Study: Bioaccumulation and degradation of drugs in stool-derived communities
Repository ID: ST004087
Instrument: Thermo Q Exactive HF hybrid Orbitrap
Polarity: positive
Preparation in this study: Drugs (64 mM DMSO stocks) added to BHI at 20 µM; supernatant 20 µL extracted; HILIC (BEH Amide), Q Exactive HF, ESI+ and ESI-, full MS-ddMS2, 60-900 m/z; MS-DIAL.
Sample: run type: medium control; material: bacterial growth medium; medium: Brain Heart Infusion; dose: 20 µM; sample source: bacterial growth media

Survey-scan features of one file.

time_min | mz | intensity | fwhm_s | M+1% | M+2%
2.75 | 459.220 | 1.0e6 | 2 | - | -
2.75 | 386.204 | 8.0e5 | 3 | - | -
2.75 | 218.114 | 7.9e5 | 5 | - | -
2.75 | 474.329 | 7.8e5 | 2 | - | -
2.75 | 295.249 | 7.3e5 | 2 | - | -
2.75 | 193.132 | 6.7e5 | 4 | - | -
2.75 | 279.145 | 6.6e5 | 2 | - | -
2.75 | 265.130 | 6.6e5 | 2 | - | -
2.75 | 212.103 | 6.2e5 | 9 | - | -
2.75 | 326.135 | 6.2e5 | 2 | - | -
2.75 | 363.187 | 5.9e5 | 4 | - | -
2.75 | 674.300 | 5.7e5 | 2 | - | -
2.75 | 661.286 | 5.1e5 | 2 | - | -
2.75 | 638.424 | 4.8e5 | 6 | - | -
2.75 | 240.171 | 4.4e5 | 2 | - | -
2.75 | 592.309 | 4.4e5 | 2 | - | -
2.75 | 388.196 | 4.4e5 | 2 | - | -
2.75 | 373.136 | 4.3e5 | 2 | - | -
2.75 | 224.113 | 4.3e5 | 4 | - | -
2.75 | 484.266 | 4.1e5 | 3 | - | -
2.75 | 352.198 | 3.5e5 | 3 | - | -
2.76 | 336.228 | 4.0e6 | 2 | 18 | -
2.76 | 437.251 | 3.4e6 | 5 | 18 | -
2.76 | 573.315 | 2.6e6 | 2 | 34 | -
2.76 | 345.250 | 2.5e6 | 2 | 16 | -
2.76 | 360.150 | 2.4e6 | 2 | - | -
2.76 | 357.250 | 1.7e6 | 5 | 21 | -
2.76 | 557.366 | 1.5e6 | 2 | 31 | -
2.76 | 687.333 | 1.3e6 | 2 | 82 | -
2.76 | 361.208 | 1.2e6 | 10 | - | -
2.76 | 179.128 | 1.2e6 | 3 | - | -
2.76 | 659.337 | 1.0e6 | 2 | - | -
2.76 | 562.272 | 8.2e5 | 2 | - | -
2.76 | 328.198 | 8.0e5 | 2 | - | -
2.76 | 385.256 | 6.9e5 | 8 | - | -
2.76 | 254.648 | 6.9e5 | 2 | - | -
2.76 | 557.293 | 5.7e5 | 3 | - | -
2.76 | 125.071 | 5.1e5 | 13 | - | -
2.76 | 182.985 | 4.9e5 | 16 | - | -
2.76 | 331.187 | 4.0e5 | 3 | - | -
2.76 | 334.161 | 4.2e6 | 3 | 14 | -
2.76 | 142.098 | 3.7e6 | 2 | - | -
2.76 | 374.689 | 3.1e6 | 2 | 13 | -
2.76 | 375.188 | 2.7e6 | 9 | 14 | -
2.76 | 368.230 | 2.4e6 | 2 | 21 | -
2.76 | 422.250 | 1.7e6 | 3 | - | -
2.76 | 233.150 | 1.6e6 | 2 | - | -
2.76 | 304.161 | 1.3e6 | 2 | - | -
2.76 | 287.117 | 1.2e6 | 2 | - | -
2.76 | 357.188 | 1.2e6 | 4 | - | -
2.76 | 718.362 | 6.8e5 | 2 | - | -
2.76 | 258.155 | 6.5e5 | 4 | - | -
2.76 | 647.325 | 5.6e5 | 2 | - | -
2.76 | 274.176 | 4.0e5 | 2 | - | -
2.77 | 465.165 | 4.2e6 | 2 | 18 | -
2.77 | 149.027 | 3.8e6 | 2 | - | -
2.77 | 253.093 | 2.6e6 | 2 | - | -
2.77 | 231.098 | 2.1e6 | 2 | - | -
2.77 | 383.204 | 1.9e6 | 3 | - | -
2.77 | 188.035 | 1.3e6 | 2 | - | -
2.77 | 653.362 | 1.3e6 | 2 | - | -
2.77 | 722.318 | 1.2e6 | 3 | 39 | -
2.77 | 432.209 | 1.0e6 | 4 | - | -
2.77 | 180.087 | 9.7e5 | 3 | - | -
2.77 | 170.165 | 8.5e5 | 2 | - | -
2.77 | 303.145 | 8.4e5 | 2 | - | -
2.77 | 408.198 | 8.3e5 | 5 | - | -
2.77 | 334.144 | 5.6e5 | 2 | - | -
2.77 | 75.027 | 5.3e5 | 2 | - | -
2.77 | 409.182 | 4.6e5 | 4 | - | -
2.77 | 85.076 | 4.1e5 | 2 | - | -
2.77 | 601.319 | 3.5e5 | 3 | - | -
2.78 | 376.172 | 2.8e6 | 6 | - | -
2.78 | 364.162 | 2.1e6 | 2 | - | -
2.78 | 502.251 | 1.5e6 | 2 | - | -
2.78 | 361.198 | 1.2e6 | 2 | - | -
2.78 | 487.217 | 1.1e6 | 2 | - | -
2.78 | 499.259 | 8.5e5 | 3 | - | -
2.78 | 502.216 | 7.1e5 | 2 | - | -
2.78 | 253.129 | 7.0e5 | 4 | - | -
2.78 | 693.250 | 6.8e5 | 2 | - | -
2.78 | 368.146 | 5.4e5 | 2 | - | -
2.78 | 230.186 | 4.1e6 | 2 | - | -
2.78 | 340.198 | 3.2e6 | 3 | 15 | -
2.78 | 389.203 | 3.0e6 | 3 | - | -
2.78 | 656.380 | 3.0e6 | 3 | 39 | -
2.78 | 263.106 | 2.7e6 | 2 | - | -
2.78 | 519.230 | 2.4e6 | 2 | - | -
2.78 | 274.092 | 1.9e6 | 4 | - | -
2.78 | 198.124 | 1.4e6 | 2 | - | -
2.78 | 265.085 | 1.1e6 | 3 | - | -
2.78 | 296.065 | 1.0e6 | 2 | - | -
2.78 | 623.317 | 8.2e5 | 2 | - | -
2.78 | 433.193 | 8.0e5 | 4 | - | -
2.78 | 543.254 | 8.0e5 | 2 | - | -
2.78 | 241.130 | 4.7e5 | 6 | - | -
2.78 | 523.226 | 4.6e5 | 2 | - | -
2.78 | 502.323 | 4.1e5 | 5 | - | -
2.79 | 184.073 | 3.9e6 | 2 | - | -
2.79 | 125.000 | 2.1e6 | 3 | - | -
2.79 | 545.308 | 2.0e6 | 2 | - | -
2.79 | 259.275 | 1.5e6 | 2 | - | -
2.79 | 256.953 | 1.5e6 | 2 | - | -
2.79 | 328.694 | 1.4e6 | 2 | 31 | -
2.79 | 64.778 | 1.4e6 | 2 | - | -
2.79 | 612.301 | 1.1e6 | 1 | - | -
2.79 | 423.260 | 9.2e5 | 3 | - | -
2.79 | 467.262 | 8.8e5 | 4 | - | -
2.79 | 333.166 | 8.7e5 | 3 | - | -
2.79 | 64.779 | 8.7e5 | 2 | - | -
2.79 | 573.288 | 7.5e5 | 4 | - | -
2.79 | 327.166 | 7.2e5 | 6 | - | -
2.79 | 430.278 | 6.5e5 | 4 | - | -
2.79 | 98.985 | 5.6e5 | 3 | - | -
2.79 | 247.058 | 5.2e5 | 1 | - | -
2.80 | 477.219 | 2.6e6 | 2 | - | -
2.80 | 329.182 | 1.8e6 | 3 | - | -
2.80 | 424.219 | 8.1e5 | 3 | - | -
2.80 | 598.392 | 8.0e5 | 2 | - | -
2.80 | 650.368 | 7.8e5 | 3 | 80 | -
2.80 | 327.008 | 5.8e5 | 19 | - | -
2.80 | 316.163 | 5.7e5 | 3 | - | -
2.80 | 109.069 | 2.8e6 | 2 | - | -
2.80 | 333.192 | 2.6e6 | 3 | 30 | -
2.80 | 252.171 | 2.1e6 | 3 | - | -
2.80 | 325.043 | 1.4e6 | 3 | - | -
2.80 | 83.061 | 1.3e6 | 2 | - | -
2.80 | 227.103 | 1.2e6 | 3 | - | -
2.80 | 608.296 | 9.9e5 | 2 | - | -
2.80 | 780.497 | 9.5e5 | 2 | - | -
2.80 | 61.032 | 9.0e5 | 2 | - | -
2.80 | 239.139 | 8.9e5 | 4 | - | -
2.80 | 440.226 | 7.8e5 | 2 | - | -
2.80 | 303.155 | 7.0e5 | 3 | - | -
2.80 | 394.128 | 7.0e5 | 2 | - | -
2.80 | 245.126 | 6.9e5 | 3 | - | -
2.80 | 342.070 | 6.6e5 | 1 | - | -
2.80 | 297.108 | 6.5e5 | 1 | - | -
2.80 | 292.150 | 5.9e5 | 5 | - | -
2.80 | 338.183 | 5.3e5 | 1 | - | -
2.80 | 136.062 | 5.3e5 | 18 | - | -
2.80 | 72.051 | 5.2e5 | 5 | - | -
2.80 | 132.099 | 4.7e5 | 8 | - | -
2.80 | 329.005 | 4.2e5 | 14 | - | -
2.81 | 90.055 | 4.8e6 | 7 | - | -
2.81 | 588.299 | 2.4e6 | 3 | - | -
2.81 | 431.214 | 1.8e6 | 8 | - | -
2.81 | 453.246 | 1.6e6 | 3 | - | -
2.81 | 274.140 | 1.5e6 | 3 | - | -
2.81 | 531.277 | 9.8e5 | 2 | - | -
2.81 | 359.156 | 9.7e5 | 2 | - | -
2.81 | 504.230 | 8.3e5 | 2 | - | -
2.81 | 61.033 | 7.0e5 | 2 | - | -
2.81 | 460.313 | 6.8e5 | 7 | - | -
2.81 | 423.236 | 6.7e5 | 8 | - | -
2.81 | 63.203 | 6.4e5 | 2 | - | -
2.81 | 72.050 | 6.3e5 | 5 | - | -
2.81 | 456.293 | 6.1e5 | 4 | - | -
2.81 | 302.522 | 5.5e5 | 6 | - | -
2.81 | 123.055 | 5.1e5 | 15 | - | -
2.81 | 248.113 | 4.2e5 | 5 | - | -
2.81 | 482.309 | 4.1e5 | 5 | - | -
2.81 | 116.034 | 4.8e6 | 2 | - | -
2.81 | 359.240 | 4.2e6 | 4 | 18 | -
2.81 | 362.156 | 2.9e6 | 2 | - | -
2.81 | 319.140 | 2.2e6 | 2 | - | -
2.81 | 398.204 | 1.7e6 | 3 | - | -
2.81 | 302.135 | 1.7e6 | 3 | - | -
2.81 | 248.124 | 1.7e6 | 3 | - | -
2.81 | 199.083 | 1.3e6 | 2 | - | -
2.81 | 436.240 | 1.3e6 | 3 | - | -
2.81 | 390.198 | 1.0e6 | 2 | - | -
2.81 | 377.204 | 1.0e6 | 3 | - | -
2.81 | 606.262 | 9.4e5 | 2 | - | -
2.81 | 299.100 | 9.2e5 | 2 | - | -
2.81 | 134.058 | 9.2e5 | 2 | - | -
2.81 | 155.043 | 8.8e5 | 2 | - | -
2.81 | 65.049 | 8.1e5 | 3 | - | -
2.81 | 74.024 | 8.0e5 | 5 | - | -
2.81 | 346.161 | 8.0e5 | 3 | - | -
2.81 | 150.076 | 7.8e5 | 2 | - | -
2.81 | 415.227 | 7.6e5 | 2 | - | -
2.81 | 239.150 | 7.3e5 | 2 | - | -
2.81 | 70.029 | 6.9e5 | 2 | - | -
2.81 | 156.077 | 6.4e5 | 3 | - | -
2.81 | 457.240 | 6.2e5 | 4 | - | -
2.81 | 226.155 | 5.9e5 | 4 | - | -
2.81 | 89.060 | 4.3e5 | 15 | - | -
2.82 | 631.323 | 4.8e6 | 2 | 40 | -
2.82 | 389.251 | 3.3e6 | 3 | 17 | -
2.82 | 385.129 | 3.2e6 | 2 | - | -
2.82 | 678.321 | 2.6e6 | 2 | - | -
2.82 | 201.087 | 2.4e6 | 2 | - | -
2.82 | 151.079 | 2.4e6 | 2 | - | -
2.82 | 620.277 | 2.2e6 | 2 | 24 | -
2.82 | 343.173 | 2.0e6 | 2 | - | -
2.82 | 275.125 | 2.0e6 | 3 | - | -
2.82 | 428.287 | 1.9e6 | 3 | 26 | -
2.82 | 387.199 | 1.4e6 | 2 | - | -
2.82 | 149.058 | 1.3e6 | 2 | - | -
2.82 | 370.209 | 1.0e6 | 6 | - | -
2.82 | 332.238 | 9.3e5 | 5 | - | -
2.82 | 243.170 | 8.8e5 | 2 | - | -
2.82 | 448.183 | 7.3e5 | 2 | - | -
2.82 | 131.034 | 7.0e5 | 1 | - | -
2.82 | 442.277 | 6.9e5 | 7 | - | -
2.82 | 391.182 | 6.6e5 | 6 | - | -
2.82 | 171.076 | 6.6e5 | 1 | - | -
2.82 | 647.361 | 6.3e5 | 2 | - | -
2.82 | 65.050 | 6.0e5 | 5 | - | -
2.82 | 509.273 | 5.9e5 | 2 | - | -
2.82 | 85.029 | 5.8e5 | 3 | - | -
2.82 | 377.222 | 5.5e5 | 1 | - | -
2.82 | 446.298 | 3.9e5 | 5 | - | -
2.83 | 188.176 | 3.9e6 | 2 | - | -
2.83 | 282.118 | 2.6e6 | 4 | - | -
2.83 | 402.272 | 1.3e6 | 3 | - | -
2.83 | 393.225 | 1.1e6 | 2 | - | -
2.83 | 359.192 | 1.1e6 | 2 | - | -
2.83 | 189.087 | 1.0e6 | 2 | - | -
2.83 | 371.240 | 1.0e6 | 2 | - | -
2.83 | 324.663 | 6.7e5 | 1 | - | -
2.83 | 388.219 | 6.6e5 | 3 | - | -
2.83 | 417.199 | 5.9e5 | 4 | - | -
2.83 | 261.156 | 4.6e5 | 2 | - | -
2.83 | 422.240 | 4.6e5 | 2 | - | -
2.83 | 599.858 | 4.5e5 | 1 | - | -
2.83 | 113.071 | 3.9e5 | 3 | - | -
2.83 | 159.077 | 4.7e6 | 4 | - | -
2.83 | 203.139 | 3.6e6 | 2 | - | -
2.83 | 238.155 | 3.1e6 | 2 | - | -
2.83 | 301.151 | 3.0e6 | 2 | - | -
2.83 | 566.293 | 2.3e6 | 2 | 33 | -
2.83 | 283.650 | 1.9e6 | 2 | 33 | -
2.83 | 408.234 | 1.3e6 | 2 | - | -
2.83 | 289.151 | 1.3e6 | 4 | - | -
2.83 | 162.076 | 1.3e6 | 5 | - | -
2.83 | 373.256 | 1.3e6 | 3 | - | -
2.83 | 354.214 | 1.2e6 | 2 | - | -
2.83 | 218.186 | 1.1e6 | 2 | - | -
2.83 | 228.171 | 8.5e5 | 3 | - | -
2.83 | 458.298 | 6.4e5 | 4 | - | -
2.83 | 186.124 | 5.3e5 | 1 | - | -
2.83 | 427.231 | 5.2e5 | 4 | - | -
2.83 | 264.108 | 5.2e5 | 5 | - | -
2.84 | 204.098 | 3.0e6 | 2 | - | -
2.84 | 458.225 | 2.2e6 | 3 | 18 | 26
2.84 | 131.129 | 1.8e6 | 2 | - | -
2.84 | 364.154 | 1.7e6 | 2 | - | -
2.84 | 227.655 | 1.7e6 | 3 | 23 | -
2.84 | 403.230 | 1.6e6 | 10 | - | -
2.84 | 212.140 | 1.6e6 | 2 | - | -
2.84 | 447.228 | 1.5e6 | 2 | 37 | -
2.84 | 415.194 | 1.4e6 | 2 | 25 | -
2.84 | 379.209 | 1.4e6 | 3 | - | -
2.84 | 446.225 | 1.3e6 | 2 | - | -
2.84 | 198.053 | 1.3e6 | 2 | - | -
2.84 | 365.219 | 8.3e5 | 3 | - | -
2.84 | 649.864 | 7.0e5 | 2 | - | -
2.84 | 374.204 | 6.3e5 | 4 | - | -
2.84 | 254.150 | 5.9e5 | 2 | - | -
2.84 | 99.304 | 5.7e5 | 3 | - | -
2.84 | 264.169 | 5.4e5 | 3 | - | -
2.84 | 189.124 | 4.8e5 | 4 | - | -
2.84 | 473.309 | 4.7e5 | 5 | - | -
2.84 | 232.119 | 4.6e5 | 4 | - | -
2.84 | 272.197 | 4.5e5 | 4 | - | -
2.84 | 99.305 | 4.2e5 | 2 | - | -
2.84 | 540.278 | 3.8e5 | 2 | - | -
2.84 | 635.320 | 3.6e5 | 2 | - | -
2.84 | 272.124 | 3.6e5 | 3 | - | -
2.85 | 326.182 | 4.3e6 | 2 | 16 | -
2.85 | 454.303 | 3.0e6 | 3 | 26 | -
2.85 | 274.213 | 2.7e6 | 2 | - | -
2.85 | 713.420 | 2.2e6 | 2 | 51 | -
2.85 | 723.365 | 2.1e6 | 2 | 149 | -
2.85 | 511.251 | 1.5e6 | 3 | - | -
2.85 | 343.234 | 1.2e6 | 4 | - | -
2.85 | 211.108 | 1.2e6 | 3 | - | -
2.85 | 164.129 | 6.8e5 | 2 | - | -
2.85 | 533.267 | 6.6e5 | 2 | 85 | -
2.85 | 476.235 | 4.0e5 | 4 | - | -
2.85 | 87.100 | 3.9e5 | 6 | - | -
2.85 | 334.161 | 4.1e6 | 2 | - | -
2.85 | 290.135 | 3.7e6 | 3 | 15 | -
2.85 | 644.307 | 3.7e6 | 2 | 33 | -
2.85 | 170.092 | 3.5e6 | 2 | - | -
2.85 | 341.219 | 2.7e6 | 2 | 14 | -
2.85 | 315.166 | 2.0e6 | 2 | - | -
2.85 | 213.171 | 1.4e6 | 2 | - | -
2.85 | 502.299 | 1.4e6 | 2 | - | -
2.85 | 319.150 | 1.3e6 | 2 | - | -
2.85 | 351.203 | 1.1e6 | 3 | - | -
2.85 | 434.225 | 6.5e5 | 2 | - | -
2.85 | 131.333 | 6.3e5 | 3 | - | -
2.85 | 157.134 | 6.0e5 | 2 | - | -
2.85 | 385.220 | 5.9e5 | 2 | - | -
2.85 | 131.336 | 4.6e5 | 2 | - | -
2.85 | 405.782 | 3.8e5 | 2 | - | -
2.86 | 252.108 | 4.0e6 | 5 | 10 | -
2.86 | 463.204 | 2.5e6 | 3 | 16 | 36
2.86 | 234.097 | 2.0e6 | 5 | - | -
2.86 | 443.218 | 1.9e6 | 2 | 39 | -
2.86 | 387.188 | 1.8e6 | 2 | - | -
2.86 | 348.071 | 1.8e6 | 2 | - | -
2.86 | 278.135 | 1.3e6 | 3 | - | -
2.86 | 450.258 | 1.2e6 | 3 | - | -
2.86 | 519.293 | 1.2e6 | 3 | - | -
2.86 | 428.214 | 1.0e6 | 3 | - | -
2.86 | 288.228 | 9.8e5 | 2 | - | -
2.86 | 358.172 | 9.1e5 | 4 | - | -
2.86 | 679.684 | 8.4e5 | 2 | 155 | -
2.86 | 507.269 | 7.7e5 | 2 | 57 | -
2.86 | 287.117 | 7.2e5 | 2 | - | -
2.86 | 325.113 | 7.2e5 | 2 | - | -
2.86 | 381.214 | 6.8e5 | 4 | - | -
2.86 | 372.188 | 6.7e5 | 6 | - | -
2.86 | 432.282 | 5.1e5 | 3 | - | -
2.86 | 251.653 | 5.0e5 | 2 | - | -
2.86 | 757.374 | 4.6e5 | 3 | - | -
2.86 | 680.687 | 4.5e5 | 2 | - | -
2.86 | 452.251 | 3.5e5 | 2 | - | -
2.87 | 416.214 | 3.1e6 | 2 | - | -
2.87 | 600.299 | 2.7e6 | 2 | 32 | -
2.87 | 428.262 | 2.5e6 | 2 | 18 | -
2.87 | 442.748 | 2.2e6 | 2 | 45 | -
2.87 | 418.266 | 1.7e6 | 3 | 20 | -
2.87 | 724.315 | 1.6e6 | 2 | - | -
2.87 | 365.106 | 1.4e6 | 2 | - | -
2.87 | 559.272 | 1.0e6 | 2 | - | -
2.87 | 214.635 | 8.5e5 | 3 | - | -
2.87 | 403.182 | 8.3e5 | 2 | - | -
2.87 | 300.167 | 8.1e5 | 2 | - | -
2.87 | 485.235 | 8.0e5 | 2 | - | -
2.87 | 318.130 | 7.4e5 | 5 | - | -
2.87 | 409.244 | 7.4e5 | 2 | - | -
2.87 | 174.160 | 7.2e5 | 3 | - | -
2.87 | 303.174 | 6.5e5 | 2 | - | -
2.87 | 596.377 | 6.5e5 | 2 | - | -
2.87 | 313.697 | 6.0e5 | 2 | - | -
2.87 | 488.284 | 5.7e5 | 4 | - | -
2.87 | 373.184 | 5.4e5 | 3 | - | -
2.87 | 268.166 | 5.3e5 | 3 | - | -
2.87 | 529.335 | 4.7e5 | 2 | - | -
2.87 | 223.075 | 4.2e5 | 3 | - | -
2.87 | 332.146 | 3.7e5 | 5 | - | -
2.87 | 390.177 | 3.5e5 | 2 | - | -
2.87 | 414.271 | 3.9e6 | 2 | 22 | -
2.87 | 405.198 | 3.8e6 | 2 | 16 | 10
2.87 | 661.331 | 3.0e6 | 2 | 126 | -
2.87 | 375.235 | 2.9e6 | 3 | 17 | -
2.87 | 373.245 | 2.9e6 | 3 | - | -
2.87 | 398.204 | 1.4e6 | 2 | - | -
2.87 | 444.282 | 1.2e6 | 4 | - | -
2.87 | 384.188 | 1.1e6 | 6 | - | -
2.87 | 409.220 | 1.1e6 | 4 | - | -
2.87 | 267.101 | 9.8e5 | 2 | - | -
2.87 | 626.387 | 7.3e5 | 2 | - | -
2.87 | 352.727 | 6.9e5 | 2 | - | -
2.87 | 414.210 | 6.6e5 | 2 | - | -
2.87 | 241.129 | 5.6e5 | 2 | - | -
2.87 | 515.318 | 5.5e5 | 2 | - | -
2.87 | 421.193 | 5.3e5 | 2 | - | -
2.87 | 224.623 | 4.2e5 | 3 | - | -
2.87 | 543.314 | 3.7e5 | 2 | - | -
2.87 | 278.676 | 3.5e5 | 3 | - | -
2.88 | 179.129 | 4.3e6 | 2 | 19 | -
2.88 | 357.250 | 3.9e6 | 2 | 21 | -
2.88 | 369.250 | 3.8e6 | 2 | 21 | -
2.88 | 443.743 | 3.3e6 | 3 | 50 | -
2.88 | 185.129 | 3.2e6 | 3 | 20 | -
2.88 | 294.167 | 2.2e6 | 2 | - | -
2.88 | 400.256 | 1.7e6 | 2 | - | -
2.88 | 416.262 | 1.6e6 | 5 | - | -
2.88 | 187.126 | 1.4e6 | 3 | - | -
2.88 | 383.204 | 1.4e6 | 3 | - | -
2.88 | 111.559 | 1.2e6 | 2 | - | -
2.88 | 435.209 | 1.2e6 | 2 | - | -
2.88 | 147.587 | 1.2e6 | 3 | - | -
2.88 | 617.651 | 1.1e6 | 3 | 123 | -
2.88 | 198.087 | 1.0e6 | 3 | - | -
2.88 | 589.283 | 9.4e5 | 2 | - | -
2.88 | 425.725 | 9.4e5 | 2 | - | -
2.88 | 419.177 | 8.5e5 | 6 | - | -
2.88 | 111.562 | 8.4e5 | 2 | - | -
2.88 | 489.231 | 7.6e5 | 4 | - | -
2.88 | 250.166 | 7.2e5 | 2 | - | -
2.88 | 325.043 | 6.6e5 | 2 | - | -
2.88 | 460.275 | 6.4e5 | 2 | - | -
2.88 | 349.190 | 5.7e5 | 2 | - | -
2.88 | 68.546 | 5.5e5 | 2 | - | -
2.88 | 422.736 | 5.1e5 | 2 | - | -
2.88 | 318.203 | 5.1e5 | 3 | - | -
2.88 | 402.198 | 5.1e5 | 4 | - | -
2.89 | 679.353 | 4.2e6 | 2 | 35 | -
2.89 | 549.304 | 3.8e6 | 2 | 24 | -
2.89 | 402.246 | 2.4e6 | 3 | 18 | -
2.89 | 360.688 | 2.2e6 | 3 | 38 | -
2.89 | 422.251 | 2.1e6 | 2 | 21 | -
2.89 | 546.240 | 1.3e6 | 2 | 36 | -
